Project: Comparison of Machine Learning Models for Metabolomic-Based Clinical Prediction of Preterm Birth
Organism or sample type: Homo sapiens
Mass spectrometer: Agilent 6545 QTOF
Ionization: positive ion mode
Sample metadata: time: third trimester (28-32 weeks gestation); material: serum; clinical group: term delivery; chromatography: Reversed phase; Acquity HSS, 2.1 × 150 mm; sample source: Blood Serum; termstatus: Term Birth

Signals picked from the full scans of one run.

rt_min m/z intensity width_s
4.65 465.232 9.7e2 4
4.66 192.101 1.9e3 4
4.66 407.223 8.3e2 3
4.67 609.307 5.4e3 3
4.67 539.266 2.0e3 3
4.68 307.099 3.5e3 3
4.68 183.062 5.3e3 3
4.68 205.044 2.1e3 3
4.68 199.028 1.0e3 4
4.68 400.218 9.4e2 4
4.68 372.257 9.4e2 6
4.68 375.196 8.2e2 5
4.68 316.148 8.2e2 2
4.69 144.549 2.9e3 6
4.69 233.114 1.6e3 4
4.69 350.224 1.1e3 13
4.69 120.531 9.6e2 3
4.69 207.099 4.7e3 5
4.69 279.119 1.2e3 8
4.69 262.089 1.2e3 3
4.69 673.380 9.5e2 16
4.70 834.497 2.6e3 12
4.70 750.426 8.3e2 12
4.70 471.195 5.7e3 4
4.70 261.157 1.5e3 3
4.70 471.736 1.4e3 3
4.70 699.440 1.2e3 7
4.70 169.086 1.1e3 4
4.70 622.355 9.7e2 22
4.71 229.106 6.2e3 3
4.71 397.158 3.0e3 4
4.71 163.549 2.4e3 3
4.71 728.412 1.7e3 10
4.71 672.879 1.2e3 15
4.71 285.005 1.2e3 3
4.71 213.073 1.1e3 4
4.71 143.118 5.5e3 3
4.71 386.204 4.9e3 3
4.71 257.135 3.3e3 4
4.71 719.408 2.0e3 17
4.71 211.057 1.6e3 4
4.71 143.036 1.5e3 3
4.71 413.206 1.1e3 7
4.71 291.080 9.0e2 4
4.71 531.801 8.6e2 9
4.71 211.131 8.6e2 5
4.71 296.150 8.2e2 3
4.72 335.135 4.4e3 3
4.72 103.054 2.1e3 3
4.72 720.412 1.0e3 11
4.72 564.356 2.4e3 3
4.72 301.161 1.4e3 10
4.72 728.914 1.3e3 9
4.73 452.735 2.3e3 4
4.73 774.942 1.5e3 11
4.73 783.947 1.5e3 10
4.74 283.114 1.1e3 7
4.74 831.479 1.1e3 16
4.74 587.335 1.1e3 11
4.74 219.098 4.8e3 3
4.74 678.396 1.4e3 17
4.74 365.147 8.2e2 7
4.75 784.448 1.4e3 10
4.75 735.438 5.5e3 17
4.75 608.756 2.5e3 3
4.75 921.428 1.5e3 3
4.75 216.099 1.3e3 3
4.75 461.218 1.3e3 4
4.75 279.096 1.2e3 3
4.75 616.738 1.2e3 3
4.75 642.869 8.4e2 12
4.76 597.765 3.4e3 3
4.76 677.397 2.8e3 12
4.76 411.495 1.8e3 4
4.76 238.143 1.1e3 3
4.76 343.135 8.5e2 3
4.76 361.147 8.2e2 5
4.76 383.130 3.9e3 5
4.76 363.477 2.4e3 3
4.76 839.982 1.2e3 11
4.77 525.739 4.6e3 3
4.77 323.093 3.6e3 3
4.77 253.140 1.9e3 7
4.77 544.712 1.5e3 3
4.77 592.344 1.2e3 11
4.77 251.175 3.8e3 3
4.77 736.440 2.0e3 17
4.77 554.250 1.7e3 3
4.77 830.476 1.7e3 15
4.77 536.730 1.5e3 3
4.77 382.484 1.4e3 3
4.78 126.091 4.7e3 3
4.78 653.334 3.2e3 3
4.78 121.088 1.9e3 3
4.78 495.276 1.4e3 4
4.78 414.234 1.4e3 21
4.79 255.120 5.4e3 4
4.79 338.161 2.3e3 3
4.79 838.479 9.0e2 16
4.79 861.493 8.6e2 16
4.79 405.758 1.1e3 12
4.79 281.188 9.7e2 2
4.79 261.066 9.0e2 3
4.79 273.159 8.5e2 4
4.80 391.192 3.0e3 6
4.80 839.481 1.7e3 11
4.80 583.291 1.4e3 3
4.80 111.525 9.4e2 4
4.80 269.135 6.4e3 5
4.80 306.205 2.4e3 3
4.80 674.252 1.8e3 3
4.80 895.516 1.3e3 12
4.80 886.010 1.1e3 11
4.80 211.141 1.0e3 4
4.80 267.155 9.5e2 8
4.80 268.189 9.3e2 4
4.80 677.261 9.1e2 4
4.81 666.270 5.7e3 3
4.81 655.279 4.8e3 3
4.81 432.707 2.6e3 3
4.81 189.050 9.7e2 4
4.81 449.838 2.4e3 4
4.81 215.125 2.1e3 4
4.81 161.057 1.8e3 3
4.81 451.680 1.7e3 4
4.81 127.074 1.5e3 5
4.81 301.456 1.5e3 4
4.81 158.117 1.1e3 3
4.81 120.044 9.5e2 3
4.81 886.389 9.1e2 3
4.81 260.139 8.0e2 4
4.82 165.088 3.8e3 4
4.82 895.015 1.3e3 10
4.82 941.544 1.2e3 14
4.82 676.669 1.0e3 3
4.82 698.404 1.0e3 12
4.82 565.224 8.1e2 3
4.82 122.059 2.6e3 4
4.82 197.078 1.8e3 4
4.82 950.548 1.3e3 11
4.82 580.344 1.3e3 8
4.83 788.465 1.8e3 15
4.84 95.085 2.3e3 4
4.84 475.324 1.5e3 3
4.84 608.383 1.5e3 3
4.84 886.512 1.4e3 13
4.84 123.080 1.9e3 4
4.84 191.067 1.6e3 5
4.84 224.125 1.6e3 3
4.84 203.065 1.4e3 6
4.84 951.050 1.0e3 12
4.84 219.060 8.5e2 4
4.85 942.045 1.1e3 11
4.85 109.101 1.0e3 8
4.85 455.260 1.0e3 4
4.85 144.549 1.0e3 4
4.85 997.579 9.7e2 14
4.85 151.075 9.6e2 4
4.85 416.283 8.3e2 5
4.85 297.179 4.4e3 4
4.85 957.571 2.4e3 18
4.85 157.085 2.4e3 5
4.85 172.133 2.0e3 7
4.85 847.506 1.6e3 18
4.85 201.111 1.5e3 5
4.85 472.283 8.4e2 14
4.86 247.054 2.8e3 5
4.86 141.536 1.1e3 5
4.86 195.149 9.4e2 3
4.86 137.059 2.2e3 3
4.86 389.176 1.3e3 4
4.87 212.126 1.5e3 7
4.87 483.274 1.3e3 12
4.87 97.065 1.2e3 5
4.87 347.159 1.0e3 4
4.87 231.122 8.5e2 4
4.87 997.078 8.2e2 11
4.87 271.060 3.9e3 3
4.87 229.104 3.4e3 6
4.87 461.292 1.2e3 12
4.87 252.123 9.5e2 4
4.87 900.529 8.1e2 21
4.88 372.224 2.0e3 3
4.89 352.164 3.7e3 3
4.89 846.505 3.4e3 19
4.89 697.359 2.0e3 3
4.89 317.156 3.2e3 10
4.89 360.175 3.2e3 3
4.89 538.808 1.7e3 16
4.89 140.107 1.4e3 4
4.89 899.532 1.2e3 16
4.89 457.231 1.2e3 7
4.90 315.135 2.6e3 4
4.90 162.089 9.1e2 4
4.90 182.087 1.7e3 10
4.90 703.412 1.0e3 13
4.90 516.826 8.7e2 14
4.91 227.088 2.0e3 5
4.91 254.138 1.0e3 8
4.91 705.912 1.6e3 15
4.91 627.318 9.0e2 3
4.91 809.471 8.8e2 14
4.92 483.288 1.5e3 3
4.92 182.190 1.3e3 3
4.92 268.151 3.1e3 4
4.92 594.343 1.9e3 16
4.93 199.094 3.3e3 3
4.93 650.380 1.6e3 16
4.93 329.185 1.5e3 4
4.93 486.189 1.3e3 4
4.93 297.094 1.2e3 3
4.93 971.371 1.2e3 4
4.93 657.366 5.2e3 3
4.93 337.699 1.6e3 3
4.93 345.187 1.3e3 8
4.93 383.195 1.0e3 5
4.94 435.218 2.2e3 6
4.95 159.092 8.7e2 4
4.95 178.086 1.7e3 4
4.96 169.086 1.5e3 4
4.96 479.245 1.5e3 7
4.96 238.143 1.1e3 3
4.96 279.180 3.4e3 3
4.96 183.101 1.3e3 4
4.96 136.075 1.0e3 4
4.96 132.080 8.6e2 4
4.97 140.094 2.8e3 3
4.97 191.115 2.1e3 3
4.97 109.064 1.7e3 4
4.97 263.124 1.6e3 4
4.98 382.187 3.3e3 3
4.98 649.876 2.0e3 15
4.98 213.146 1.3e3 3
4.98 741.386 1.0e3 3
4.98 636.370 9.5e2 17
4.98 465.265 6.0e3 5
4.98 211.130 2.6e3 3
4.98 742.302 1.3e3 3
4.98 207.062 8.2e2 4
4.99 179.064 4.5e3 4
4.99 760.945 1.9e3 13
4.99 165.089 1.1e3 8
5.00 337.109 1.7e3 3
5.00 281.098 8.3e2 5
5.01 231.122 2.5e3 3
5.01 196.094 1.3e3 4
5.01 347.166 1.0e3 3
5.01 814.480 8.6e2 14
5.01 207.099 5.0e3 6
5.01 705.412 2.1e3 15
5.01 501.258 1.5e3 6
5.01 164.557 1.1e3 4
5.01 691.412 8.2e2 21
5.02 433.203 2.1e3 3
5.02 175.073 2.2e3 4
5.02 359.712 1.6e3 3
5.02 372.224 1.3e3 3
5.03 701.391 2.4e3 3
5.03 351.199 1.3e3 3
5.03 857.329 8.1e2 3
5.03 816.480 2.0e3 14
5.03 429.168 8.8e2 3
5.04 111.080 3.8e3 4
5.05 235.093 5.2e3 3
5.05 279.119 1.9e3 7
5.05 153.090 1.8e3 4
5.05 171.101 1.0e3 8
5.05 181.083 3.3e3 4
5.05 114.091 2.1e3 4
5.05 210.109 1.7e3 4
5.05 816.980 1.7e3 14
5.05 872.012 1.7e3 13
5.06 361.182 3.7e3 8
5.06 404.200 2.5e3 3
5.06 362.231 9.4e2 3
5.07 219.099 1.1e3 5
5.07 386.273 1.1e3 7
5.08 199.094 4.5e3 3
5.08 872.514 1.9e3 13
5.08 244.107 1.2e3 4
5.08 221.114 4.3e3 5
5.08 927.547 1.6e3 13
5.09 401.176 1.5e3 4
5.09 523.270 1.5e3 7
5.09 983.582 1.4e3 13
5.09 359.166 1.3e3 6
5.09 188.070 1.1e3 4
5.09 167.593 9.2e2 5
5.09 177.088 3.2e3 4
5.09 150.090 2.5e3 12
5.09 104.044 2.3e3 7
5.09 212.059 2.3e3 6
5.09 281.174 2.2e3 3
5.09 317.156 1.9e3 4
5.09 928.549 1.1e3 13
5.09 179.069 8.0e2 3
5.10 145.070 4.5e3 7
5.10 509.291 3.2e3 5
5.10 159.536 2.5e3 4
5.10 301.065 9.1e2 3
5.11 335.137 6.2e3 5
5.11 139.022 3.2e3 4
5.11 381.725 1.3e3 3
5.11 221.078 1.2e3 9
5.11 373.212 1.0e3 3
5.11 384.203 5.5e3 3
5.11 124.557 3.0e3 7
5.11 745.417 1.4e3 3
5.11 369.181 9.0e2 4
5.11 208.619 8.6e2 4
5.12 259.151 8.7e2 4
5.12 287.145 4.1e3 13
5.12 213.145 1.4e3 3
5.12 389.213 1.0e3 9
5.13 983.080 1.1e3 13
5.13 207.062 2.8e3 3
5.14 228.120 1.2e3 3
5.14 483.292 1.1e3 3
5.14 545.284 1.6e3 5
5.15 477.229 3.7e3 3
5.15 426.214 1.6e3 3
5.15 353.104 1.1e3 4
5.15 594.360 8.3e2 4
5.16 167.070 1.3e3 3
5.16 682.238 9.7e2 3
5.16 663.265 8.4e2 4
5.17 157.133 5.1e3 3
5.17 226.968 8.9e2 10
5.17 267.994 2.8e3 8
5.18 269.099 6.4e3 3
5.18 247.093 1.3e3 7
5.19 406.215 4.9e3 4
5.19 313.125 4.2e3 3
5.19 405.208 3.5e3 7
5.19 187.084 1.9e3 3
5.19 403.738 1.1e3 4
5.20 240.120 4.7e3 3
5.20 567.297 2.0e3 5
5.20 131.085 1.4e3 3
5.20 430.299 1.1e3 7
5.20 206.081 9.6e2 4
5.21 164.104 3.8e3 3
5.21 224.125 2.3e3 3
5.21 553.317 1.9e3 5
5.21 165.102 1.9e3 3
5.21 267.156 4.5e3 4
5.21 222.110 1.1e3 5
5.22 448.226 1.1e3 3
5.22 135.044 1.2e3 4
5.22 188.083 1.2e3 4
5.23 249.132 2.1e3 3
5.23 185.117 8.1e2 4
5.23 167.106 1.8e3 4
5.23 263.124 1.5e3 3
5.23 107.512 9.5e2 4
5.23 194.117 8.8e2 4
5.24 291.111 4.6e3 11
5.24 208.130 1.5e3 6
5.24 295.206 8.2e2 5
5.25 217.106 4.8e3 4
5.25 207.158 3.6e3 11
5.25 403.192 1.7e3 4
5.25 173.080 1.6e3 4
5.25 312.143 9.3e2 5
5.25 455.186 9.2e2 3
5.25 148.543 8.8e2 3
5.26 255.120 5.6e3 4
5.26 123.056 3.1e3 10
5.26 240.149 1.5e3 4
5.26 316.172 1.7e3 5
5.26 728.748 1.5e3 4
5.26 491.490 1.2e3 4
5.26 425.751 8.8e2 4
5.27 521.255 4.1e3 3
5.27 243.120 3.1e3 6
5.27 428.229 2.7e3 3
5.27 283.114 2.6e3 5
5.27 130.123 2.6e3 3
5.27 589.310 2.1e3 5
5.27 725.743 1.0e3 4
5.27 739.739 8.8e2 4
5.27 324.169 1.5e3 4
5.27 731.757 1.5e3 4
5.28 736.731 9.1e2 5
5.28 386.240 1.3e3 4
5.29 321.130 5.9e3 7
5.30 353.119 5.0e3 3
5.30 383.202 1.8e3 4
5.30 305.135 8.2e2 17
5.30 227.089 2.5e3 4
5.30 295.150 2.1e3 15
5.31 611.323 2.2e3 5
5.32 429.171 2.8e3 6
5.32 597.343 1.1e3 6
5.33 237.109 3.1e3 7
5.33 327.140 1.9e3 5
5.33 450.241 3.0e3 4
5.33 287.124 1.5e3 4
5.34 186.148 1.5e3 5
5.34 447.764 8.4e2 3
